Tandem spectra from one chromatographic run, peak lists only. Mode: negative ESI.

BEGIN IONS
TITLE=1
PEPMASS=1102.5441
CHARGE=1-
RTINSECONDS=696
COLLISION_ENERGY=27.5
536.3215 58
356.9391 54
345.9178 49
329.8494 65
329.7126 55
328.9041 55
295.3419 47
248.9599 71
194.0624 57
180.9743 138
112.9871 999
91.9787 207
91.9722 206
78.0908 46
END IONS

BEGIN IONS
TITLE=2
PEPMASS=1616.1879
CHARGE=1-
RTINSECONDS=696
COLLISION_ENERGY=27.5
1159.9879 129
961.7201 154
771.5787 271
770.5677 197
660.7906 113
379.1028 124
283.2654 270
280.2370 174
279.2331 999
245.7669 100
224.2054 95
160.2504 78
153.8552 80
132.1613 67
115.6246 58
END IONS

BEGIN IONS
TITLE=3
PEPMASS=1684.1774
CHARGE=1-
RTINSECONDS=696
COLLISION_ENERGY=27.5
1367.9594 866
1286.8562 860
978.3782 818
956.3669 999
749.6694 788
451.4525 652
340.7758 634
284.6662 625
231.9308 613
205.6308 489
177.5357 533
172.4898 479
139.5119 445
137.5547 437
133.4521 396
END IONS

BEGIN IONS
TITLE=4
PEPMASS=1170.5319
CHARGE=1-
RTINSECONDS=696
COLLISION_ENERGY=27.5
1084.5916 106
783.2099 122
705.5759 103
573.9948 103
406.7448 105
248.9612 194
180.9751 162
171.2216 115
140.8223 106
112.9872 999
104.0106 90
91.9758 590
85.0329 91
END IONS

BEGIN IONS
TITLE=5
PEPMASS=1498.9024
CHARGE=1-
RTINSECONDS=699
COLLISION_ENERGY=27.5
1498.8936 999
1288.6508 320
1067.6780 315
1049.2627 304
306.0840 750
273.1719 307
215.9633 284
208.2061 260
160.0903 273
END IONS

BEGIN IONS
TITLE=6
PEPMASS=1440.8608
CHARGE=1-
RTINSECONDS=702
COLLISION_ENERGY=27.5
1440.8748 999
1185.7881 268
461.9595 236
425.2091 249
390.8846 261
368.1633 222
318.2036 231
306.0831 924
295.8200 223
285.1523 228
158.0469 273
112.9104 210
END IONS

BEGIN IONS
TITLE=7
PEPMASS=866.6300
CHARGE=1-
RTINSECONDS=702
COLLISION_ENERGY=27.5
806.6058 70
748.8878 33
504.7181 31
492.3473 107
474.3319 34
331.3037 46
331.2644 999
325.2431 43
287.2738 57
260.8060 32
91.9757 140
71.8900 32
END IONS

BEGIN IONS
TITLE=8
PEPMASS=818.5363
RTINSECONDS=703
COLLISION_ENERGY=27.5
758.5734 82
750.5441 50
494.3268 47
436.2845 71
331.2643 688
295.2640 425
281.2488 999
269.2491 376
255.2338 205
168.0439 31
91.9754 127
END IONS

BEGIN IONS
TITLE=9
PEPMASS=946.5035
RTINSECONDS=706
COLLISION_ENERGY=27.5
742.5359 204
298.7645 147
283.2651 299
279.2333 999
186.1538 135
172.8639 139
91.9780 368
91.9720 207
END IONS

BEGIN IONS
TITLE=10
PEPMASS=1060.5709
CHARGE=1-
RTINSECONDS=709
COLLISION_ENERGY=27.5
844.5407 50
370.8159 42
297.9593 41
272.7453 51
180.9742 94
112.9871 999
91.9761 150
75.0493 44
END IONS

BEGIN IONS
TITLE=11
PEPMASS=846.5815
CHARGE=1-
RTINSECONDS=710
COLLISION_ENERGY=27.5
795.5225 150
506.8503 136
305.2486 999
283.2635 303
167.9261 93
91.9783 217
91.9724 225
86.0151 103
84.8861 96
END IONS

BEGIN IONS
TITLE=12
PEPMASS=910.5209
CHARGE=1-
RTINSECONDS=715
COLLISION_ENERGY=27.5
774.5430 235
627.4200 89
518.8598 87
464.3129 235
327.2329 999
321.6989 78
283.2439 330
112.9872 80
91.9782 171
91.9722 130
END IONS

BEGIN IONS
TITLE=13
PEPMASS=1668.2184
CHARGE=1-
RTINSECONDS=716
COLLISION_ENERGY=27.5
1101.8544 192
557.7673 184
363.0456 129
306.2514 186
305.2487 999
299.3431 123
283.2651 391
180.6929 99
126.7228 84
116.5455 80
END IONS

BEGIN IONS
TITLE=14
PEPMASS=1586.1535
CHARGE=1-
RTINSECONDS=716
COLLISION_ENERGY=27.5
774.5497 292
464.3150 454
431.2375 226
402.3704 198
357.1284 184
327.2325 999
307.0607 180
303.3319 191
283.2431 455
257.6854 158
242.3347 182
239.6979 167
117.4698 110
115.9475 122
115.1124 114
END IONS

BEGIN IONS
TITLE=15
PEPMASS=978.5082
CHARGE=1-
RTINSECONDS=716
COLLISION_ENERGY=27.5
774.5421 459
653.9793 282
482.1726 289
385.1038 255
367.8375 281
366.0810 291
327.2325 999
306.0942 258
283.2433 738
225.2343 263
112.9868 516
91.9746 392
73.9906 244
END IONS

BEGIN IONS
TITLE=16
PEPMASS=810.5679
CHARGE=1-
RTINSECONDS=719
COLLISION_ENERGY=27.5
760.2913 40
661.7903 41
524.3361 99
492.3152 39
303.2331 999
279.2332 99
259.2434 142
91.9785 77
91.9731 78
79.0500 41
END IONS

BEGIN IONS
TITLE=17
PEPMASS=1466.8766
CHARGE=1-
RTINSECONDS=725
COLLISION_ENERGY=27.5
1466.8580 999
638.3226 260
582.0441 260
456.9813 257
306.0835 879
177.2285 295
119.0023 230
END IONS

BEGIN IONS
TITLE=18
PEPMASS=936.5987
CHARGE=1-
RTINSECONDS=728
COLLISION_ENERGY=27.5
519.4420 104
298.8013 123
221.8107 98
112.9871 999
110.1464 85
91.9772 300
77.9595 76
END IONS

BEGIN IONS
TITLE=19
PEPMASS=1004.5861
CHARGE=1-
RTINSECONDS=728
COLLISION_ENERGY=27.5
503.2551 168
112.9873 999
106.0136 148
91.9741 675
END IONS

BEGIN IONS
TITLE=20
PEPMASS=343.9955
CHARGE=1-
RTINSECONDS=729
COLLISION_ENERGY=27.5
343.9942 563
300.0048 559
293.9461 370
91.9770 999
END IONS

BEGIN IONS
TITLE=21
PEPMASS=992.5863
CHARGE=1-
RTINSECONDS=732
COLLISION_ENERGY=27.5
942.0911 88
794.6725 100
454.1025 90
262.2819 82
177.2168 88
133.1598 89
113.1053 78
112.9872 999
91.9754 311
END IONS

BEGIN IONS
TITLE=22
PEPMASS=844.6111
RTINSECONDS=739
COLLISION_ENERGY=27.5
784.5985 64
776.5600 87
522.3618 40
466.3289 206
448.3201 89
327.2332 610
303.2330 101
297.2797 377
293.2487 113
283.2418 304
279.2623 58
279.2330 999
229.1967 56
168.0436 36
91.9793 51
91.9738 96
END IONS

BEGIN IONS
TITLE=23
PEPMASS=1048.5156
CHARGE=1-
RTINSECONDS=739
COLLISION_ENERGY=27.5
801.9530 179
776.5643 492
466.3325 242
404.0594 192
362.8753 186
362.0417 196
327.2336 616
180.1617 161
154.0355 185
126.0354 135
112.9872 999
91.9744 603
74.0234 150
END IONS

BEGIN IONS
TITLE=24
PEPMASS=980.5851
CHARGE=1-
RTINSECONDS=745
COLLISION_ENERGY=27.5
609.6656 101
327.2347 109
160.8110 77
112.9872 999
101.0021 75
91.9768 352
72.0441 67
END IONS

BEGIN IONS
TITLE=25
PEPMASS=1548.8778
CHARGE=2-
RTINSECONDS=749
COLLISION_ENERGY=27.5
1502.8643 35
1481.8849 77
1480.8910 999
1173.8046 206
970.7161 65
328.0658 149
306.0836 212
END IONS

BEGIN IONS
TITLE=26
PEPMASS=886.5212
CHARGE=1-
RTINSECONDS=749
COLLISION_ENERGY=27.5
758.0267 35
750.5466 200
464.3153 140
446.3052 62
317.0067 35
303.2330 999
278.0132 37
259.2439 45
91.9743 135
78.9557 34
END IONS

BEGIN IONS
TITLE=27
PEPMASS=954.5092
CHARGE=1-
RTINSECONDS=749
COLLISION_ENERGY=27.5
750.5453 260
738.5772 61
464.3143 159
446.3034 72
440.9171 67
400.7915 61
352.3250 65
312.3669 67
303.2334 999
112.9869 158
91.9784 88
91.9724 133
75.0642 68
66.0730 46
END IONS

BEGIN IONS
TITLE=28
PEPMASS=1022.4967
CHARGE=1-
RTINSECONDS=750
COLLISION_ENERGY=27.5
934.4537 198
867.1777 205
750.5425 623
706.6785 223
597.5978 209
593.4109 180
424.1552 216
304.1136 210
303.2326 999
243.1627 163
229.0053 213
222.9841 170
112.9873 358
91.9754 996
78.0842 157
END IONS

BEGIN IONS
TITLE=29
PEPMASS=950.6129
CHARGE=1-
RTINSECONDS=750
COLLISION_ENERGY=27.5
467.5547 152
112.9873 999
91.9790 259
91.9727 493
END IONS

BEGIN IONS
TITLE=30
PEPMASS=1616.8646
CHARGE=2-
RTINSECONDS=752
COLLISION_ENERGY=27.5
2069.7327 93
2044.8041 76
1524.8436 100
1481.8860 153
1480.8901 999
1173.7914 242
902.7433 63
602.1464 66
328.0646 122
326.3413 47
306.0836 305
END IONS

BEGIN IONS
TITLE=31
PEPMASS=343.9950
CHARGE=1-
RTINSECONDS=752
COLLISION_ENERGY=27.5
343.9941 201
300.0045 441
256.0160 194
227.9852 143
199.2036 138
112.1361 127
103.9214 120
91.9740 999
61.9795 107
END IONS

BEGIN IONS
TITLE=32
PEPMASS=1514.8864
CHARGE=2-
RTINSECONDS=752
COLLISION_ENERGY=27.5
2780.5618 134
1483.8978 144
1482.8965 317
1481.9077 898
1480.8990 999
1174.7816 161
481.0005 114
328.0650 175
306.0843 493
285.4038 83
END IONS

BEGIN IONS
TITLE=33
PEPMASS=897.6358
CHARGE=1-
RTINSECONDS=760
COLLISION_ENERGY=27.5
866.7425 127
341.2867 121
290.0798 83
125.1630 91
112.9871 999
91.9762 368
87.1141 76
END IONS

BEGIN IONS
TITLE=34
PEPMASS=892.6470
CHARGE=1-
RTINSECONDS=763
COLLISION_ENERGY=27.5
609.2833 138
546.3923 176
452.3424 151
342.9883 137
303.2334 999
293.3224 144
136.0298 132
91.9744 614
END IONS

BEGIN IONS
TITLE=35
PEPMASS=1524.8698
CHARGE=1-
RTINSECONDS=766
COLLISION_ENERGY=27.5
1456.8759 999
1455.8738 296
1056.5817 208
529.9450 212
500.1448 217
431.5734 191
328.0645 417
306.0838 563
199.9590 210
145.1215 202
END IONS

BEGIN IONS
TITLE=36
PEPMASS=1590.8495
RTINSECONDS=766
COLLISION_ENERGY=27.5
1455.2225 229
1454.8645 999
743.6113 162
328.0675 218
307.8431 130
306.0836 415
275.3725 146
229.2667 143
168.2862 103
166.6216 102
158.0467 131
122.9427 101
120.2344 120
END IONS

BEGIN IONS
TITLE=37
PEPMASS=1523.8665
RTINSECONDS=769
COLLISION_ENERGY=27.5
1496.3009 123
1455.8776 999
1454.8555 159
1148.7927 283
1147.7853 145
936.7364 125
828.4827 134
662.6478 132
648.2274 120
328.0667 167
307.0866 130
306.0830 560
296.2109 132
249.2955 118
234.2859 104
207.7137 109
166.4898 115
160.9988 109
126.5625 126
END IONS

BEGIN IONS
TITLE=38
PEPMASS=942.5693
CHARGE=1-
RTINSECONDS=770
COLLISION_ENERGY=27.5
415.7566 62
399.9991 63
365.6842 57
278.2138 72
266.2179 69
180.7989 59
112.9873 999
91.9743 311
85.9681 56
75.0194 51
END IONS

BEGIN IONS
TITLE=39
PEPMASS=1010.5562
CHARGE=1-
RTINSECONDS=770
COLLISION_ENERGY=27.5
112.9872 999
91.9771 471
91.9707 170
82.0208 66
END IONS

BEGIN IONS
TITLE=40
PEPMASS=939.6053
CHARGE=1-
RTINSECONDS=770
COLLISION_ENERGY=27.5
919.7073 129
743.6082 241
642.2854 133
610.8531 135
473.5571 153
443.0258 125
378.3100 125
112.9871 999
109.0589 110
91.9747 558
68.9182 102
END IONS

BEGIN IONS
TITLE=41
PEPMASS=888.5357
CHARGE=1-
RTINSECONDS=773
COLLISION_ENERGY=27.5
752.5627 280
565.6417 146
303.2335 999
129.9754 136
91.9783 229
91.9723 288
89.9368 134
END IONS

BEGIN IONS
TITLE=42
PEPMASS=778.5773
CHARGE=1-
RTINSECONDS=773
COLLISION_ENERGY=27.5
691.3547 290
510.8043 274
474.5766 310
466.3327 248
431.8644 273
428.0071 242
392.4180 286
329.2489 352
303.2333 999
255.2337 298
222.1134 272
194.0593 222
91.9795 297
91.9742 951
85.1213 251
END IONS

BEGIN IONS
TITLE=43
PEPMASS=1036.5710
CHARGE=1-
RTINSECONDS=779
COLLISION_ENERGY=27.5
810.3519 49
533.9675 46
266.0184 47
243.1906 48
180.9750 53
112.9872 999
91.9730 160
END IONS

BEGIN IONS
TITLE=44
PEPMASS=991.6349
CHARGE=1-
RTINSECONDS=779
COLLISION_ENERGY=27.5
839.8893 41
795.6443 176
340.9963 38
180.9738 42
173.0819 33
154.1226 34
151.0611 40
112.9871 999
108.9241 33
91.9742 279
85.8651 32
71.0998 35
END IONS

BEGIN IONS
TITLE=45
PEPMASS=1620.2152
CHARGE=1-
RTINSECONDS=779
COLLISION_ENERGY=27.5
1225.0259 61
952.6277 60
870.0730 60
773.5915 198
772.5898 267
537.0230 66
367.2622 50
284.7301 45
284.2683 46
283.2646 325
282.2522 265
281.2485 999
133.1947 36
END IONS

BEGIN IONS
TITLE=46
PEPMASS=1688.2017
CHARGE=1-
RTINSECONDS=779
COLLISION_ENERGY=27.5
1297.9531 753
799.0828 800
796.3866 708
577.8832 602
439.9596 565
309.2800 552
286.1330 538
281.2502 999
196.4140 409
154.5667 454
140.9581 387
END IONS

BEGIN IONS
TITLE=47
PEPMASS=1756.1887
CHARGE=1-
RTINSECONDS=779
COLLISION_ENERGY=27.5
610.3547 895
482.9736 891
469.9244 936
417.7975 999
364.7964 820
351.6551 815
349.6071 772
346.8766 741
228.5179 906
220.0488 625
190.4721 688
187.8315 737
183.0539 623
169.5559 762
155.1186 533
153.9327 536
152.7626 610
END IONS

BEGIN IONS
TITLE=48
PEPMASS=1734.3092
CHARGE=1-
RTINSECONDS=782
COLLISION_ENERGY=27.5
1110.6139 584
795.6479 999
733.4493 601
618.2805 503
350.7387 422
248.1495 404
195.6638 340
137.4382 259
131.7484 319
END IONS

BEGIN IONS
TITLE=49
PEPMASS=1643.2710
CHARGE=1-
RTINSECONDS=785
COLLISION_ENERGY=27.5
1585.9977 83
1224.2101 76
866.8820 71
796.6450 776
795.6395 999
749.4905 70
726.0588 68
424.5007 67
312.1080 57
281.2487 144
249.3470 59
183.2940 42
177.3401 43
168.0435 157
END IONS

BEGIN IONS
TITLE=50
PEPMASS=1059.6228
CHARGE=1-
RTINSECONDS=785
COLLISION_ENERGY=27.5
561.8250 37
413.2792 42
393.7880 44
333.7383 46
243.0041 40
230.1044 37
180.9739 93
112.9870 999
91.9781 222
91.9717 125
87.9662 37
END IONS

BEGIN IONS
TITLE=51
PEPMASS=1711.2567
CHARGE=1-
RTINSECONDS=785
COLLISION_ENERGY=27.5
796.6433 570
795.6392 999
791.6114 263
389.2719 227
381.2981 210
348.9839 206
332.8325 180
279.0493 181
266.1705 182
168.0442 168
136.0968 146
END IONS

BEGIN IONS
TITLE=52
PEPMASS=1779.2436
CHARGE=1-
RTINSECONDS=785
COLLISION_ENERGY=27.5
1194.5824 648
808.6851 533
795.6423 999
506.7670 398
487.8882 510
476.1048 441
446.9167 535
266.9924 410
177.8546 307
163.9094 285
END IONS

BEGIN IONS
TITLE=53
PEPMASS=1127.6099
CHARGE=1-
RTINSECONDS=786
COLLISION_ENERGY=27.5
405.6956 78
348.2896 69
346.0379 90
334.6952 72
248.9615 166
213.1413 71
180.9736 193
112.9871 999
91.9771 562
END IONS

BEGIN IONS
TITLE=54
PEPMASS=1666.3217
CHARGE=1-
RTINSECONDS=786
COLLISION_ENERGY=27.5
939.0815 81
914.1000 77
795.6400 999
489.1514 69
266.4050 63
263.0239 53
253.2660 56
250.9160 61
187.3632 50
172.5504 46
168.0446 93
140.3920 50
END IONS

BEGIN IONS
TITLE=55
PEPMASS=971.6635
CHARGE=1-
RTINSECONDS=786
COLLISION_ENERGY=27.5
594.0251 559
587.0888 493
565.9114 580
526.6285 529
148.0377 410
132.9663 506
113.0263 999
112.9875 484
91.9789 493
91.9741 623
END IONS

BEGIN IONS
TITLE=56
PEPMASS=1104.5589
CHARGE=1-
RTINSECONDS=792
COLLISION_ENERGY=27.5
686.7060 82
543.0193 80
273.8113 79
248.9609 125
215.7660 85
180.9742 162
112.9872 999
91.9791 153
91.9731 179
END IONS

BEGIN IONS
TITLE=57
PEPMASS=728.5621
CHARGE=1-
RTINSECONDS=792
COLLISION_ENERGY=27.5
466.3320 80
448.3208 45
279.2332 999
91.9784 97
91.9719 96
END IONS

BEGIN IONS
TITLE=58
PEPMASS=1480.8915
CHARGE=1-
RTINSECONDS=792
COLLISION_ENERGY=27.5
1480.8805 880
1209.6779 312
1173.7903 528
951.8403 312
580.6722 290
489.2612 337
306.0830 999
185.9656 258
178.8164 236
END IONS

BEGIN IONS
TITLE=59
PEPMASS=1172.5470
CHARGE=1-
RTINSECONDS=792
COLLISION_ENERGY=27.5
821.1182 106
668.3823 117
531.2023 118
496.0475 129
481.8638 103
180.9743 160
112.9871 999
91.9780 252
END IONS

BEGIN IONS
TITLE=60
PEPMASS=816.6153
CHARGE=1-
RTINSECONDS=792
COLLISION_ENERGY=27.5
756.5997 166
693.0649 131
488.2995 134
279.2331 999
153.9186 129
91.9783 128
91.9733 284
67.0350 112
62.0879 109
56.9623 104
END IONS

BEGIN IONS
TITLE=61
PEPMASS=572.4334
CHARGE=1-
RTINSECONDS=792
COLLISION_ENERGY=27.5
572.4312 999
521.8676 78
233.1554 84
91.9781 274
91.9717 170
END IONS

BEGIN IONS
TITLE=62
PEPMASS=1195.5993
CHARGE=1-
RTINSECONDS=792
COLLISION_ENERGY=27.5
996.4197 209
358.6665 192
248.9595 206
180.9744 248
152.0363 155
112.9870 939
94.9122 151
91.9749 999
END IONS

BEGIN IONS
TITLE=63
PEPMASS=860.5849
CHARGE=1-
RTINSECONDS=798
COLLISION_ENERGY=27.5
604.4835 209
550.3521 306
452.2910 149
438.3426 155
327.2335 974
309.2708 434
308.2675 999
307.2644 909
283.2428 638
91.9734 495
66.0727 146
END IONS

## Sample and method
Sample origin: Mus musculus
MS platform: Thermo Q Exactive Orbitrap
Treatment: dimethyl fumarate
Medium: control diet
Material: blood plasma
This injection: sample source: Plasma; chromatography: Reversed phase; Thermo Acclaim C30 (150 x 2.1mm,3um); diet: ctrl
Dataset: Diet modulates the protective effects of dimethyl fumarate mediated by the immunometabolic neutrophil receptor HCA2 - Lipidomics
